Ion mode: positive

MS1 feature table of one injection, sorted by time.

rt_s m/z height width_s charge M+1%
221 110.018 1.0e1 5 - -
223 115.969 1.4e1 5 - -
223 743.207 1.3e1 3 - -
223 139.991 1.0e1 4 - -
223 263.146 9.2e0 4 - -
224 139.026 1.3e1 3 - -
224 145.936 1.1e1 5 - -
224 115.965 1.1e1 10 - -
224 111.985 1.8e1 10 - -
224 727.214 1.5e1 3 - -
226 114.970 1.1e1 12 - -
227 743.201 2.8e1 4 - -
227 154.995 1.1e1 9 - -
228 110.019 1.3e1 5 - -
228 1214.211 3.1e1 3 - -
228 675.088 2.3e1 5 - -
228 614.131 2.2e1 2 - -
228 605.147 2.0e1 5 - -
228 732.034 1.4e1 3 - -
229 338.548 2.8e1 6 - -
229 318.038 2.2e1 6 - -
230 727.217 3.1e1 4 - -
230 379.101 1.2e1 3 - -
230 145.931 1.0e1 6 - -
230 112.959 9.4e0 5 - -
231 408.183 2.2e1 3 - -
231 608.112 4.8e1 2 - -
232 607.603 3.4e1 5 - -
232 406.165 2.1e1 12 - -
232 609.107 2.0e1 3 2 45
232 112.016 1.3e1 5 - -
232 637.067 1.3e1 2 - -
232 339.555 1.2e1 4 - -
232 634.061 5.1e1 3 - -
232 579.140 4.4e1 4 - -
232 599.604 2.3e1 3 - -
232 189.127 1.4e1 4 - -
233 618.072 4.2e1 2 - -
233 601.113 1.6e1 3 - -
233 1151.305 3.5e1 3 - -
